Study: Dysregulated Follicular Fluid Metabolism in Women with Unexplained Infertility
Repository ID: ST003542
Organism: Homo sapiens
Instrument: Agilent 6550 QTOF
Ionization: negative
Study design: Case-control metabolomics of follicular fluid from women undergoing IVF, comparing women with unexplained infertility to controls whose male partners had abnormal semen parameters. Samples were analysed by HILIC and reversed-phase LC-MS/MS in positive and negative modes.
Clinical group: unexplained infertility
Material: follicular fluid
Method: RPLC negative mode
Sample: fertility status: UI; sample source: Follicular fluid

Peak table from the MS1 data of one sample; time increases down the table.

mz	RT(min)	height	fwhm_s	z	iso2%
170.883	22.18	3.9e2	9	-	-
208.903	22.20	9.4e2	16	-	-
208.984	22.20	2.9e2	22	-	-
182.956	22.23	4.1e2	10	-	-
175.839	22.25	7.0e2	13	-	-
230.987	22.25	5.5e2	20	-	-
220.927	22.25	5.1e2	18	-	-
216.990	22.25	4.5e2	9	-	-
258.763	22.27	5.5e2	10	-	-
133.885	22.27	4.2e2	11	-	-
112.985	22.27	3.6e2	10	-	-
214.993	22.27	3.0e2	21	-	-
331.919	22.28	4.9e2	22	-	-
264.990	22.28	4.9e2	22	-	-
268.798	22.32	4.9e2	38	-	-
182.954	22.32	3.4e2	10	-	-
210.932	22.34	6.2e2	13	-	-
184.949	22.34	4.7e2	8	-	-
165.836	22.35	5.9e2	52	-	-
220.988	22.35	4.2e2	8	-	-
253.826	22.35	4.1e2	38	-	-
126.903	22.35	3.7e2	8	-	-
286.909	22.37	3.2e2	12	-	-
112.904	22.39	6.0e2	38	-	-
200.920	22.39	4.1e2	21	-	-
158.919	22.40	9.5e2	27	-	-
258.821	22.40	6.5e2	21	-	-
179.841	22.40	5.4e2	58	-	-
270.797	22.40	2.6e2	11	-	-
216.990	22.44	4.1e2	12	-	-
208.901	22.45	9.8e2	21	-	-
252.942	22.45	5.9e2	38	-	-
264.781	22.45	5.2e2	11	-	-
210.929	22.51	6.4e2	19	-	-
192.887	22.51	6.2e2	20	-	-
204.988	22.51	5.6e2	65	-	-
202.801	22.51	2.8e2	9	-	-
286.911	22.52	4.6e2	16	-	-
136.863	22.52	4.1e2	11	-	-
300.991	22.52	3.3e2	8	-	-
254.987	22.56	5.2e2	12	-	-
182.988	22.57	3.9e2	12	-	-
358.991	22.57	2.8e2	16	-	-
133.885	22.59	3.4e2	8	-	-
162.019	22.61	6.6e2	21	-	-
222.841	22.61	4.8e2	28	-	-
242.984	22.64	4.8e2	17	-	-
163.000	22.64	4.5e2	41	-	-
261.812	22.64	4.5e2	21	-	-
266.798	22.64	4.2e2	30	-	-
331.919	22.66	6.3e2	15	-	-
170.986	22.66	5.0e2	16	-	-
177.843	22.66	4.7e2	33	-	-
228.988	22.66	4.0e2	20	-	-
180.857	22.66	3.3e2	11	-	-
242.987	22.69	6.3e2	42	-	-
126.903	22.69	4.4e2	27	-	-
232.982	22.69	3.7e2	9	-	-
192.883	22.71	6.0e2	14	-	-
280.983	22.71	4.6e2	21	-	-
216.987	22.73	5.1e2	8	-	-
207.832	22.73	4.5e2	8	-	-
258.763	22.73	4.1e2	16	-	-
202.800	22.73	2.8e2	12	-	-
170.945	22.74	4.9e2	13	-	-
268.796	22.74	4.3e2	15	-	-
115.920	22.74	4.1e2	12	-	-
182.954	22.76	4.3e2	24	-	-
192.991	22.78	5.4e2	7	-	-
214.926	22.78	4.3e2	23	-	-
232.902	22.79	7.9e2	10	-	-
158.917	22.79	6.7e2	22	-	-
204.988	22.79	4.9e2	11	-	-
154.992	22.81	4.2e2	6	-	-
298.998	22.81	3.0e2	24	-	-
228.861	22.84	3.5e2	7	-	-
214.992	22.84	3.2e2	14	-	-
170.989	22.88	5.8e2	10	-	-
186.873	22.88	4.8e2	15	-	-
158.949	22.88	3.8e2	12	-	-
310.880	22.90	4.6e2	17	-	-
133.886	22.95	3.2e2	12	-	-
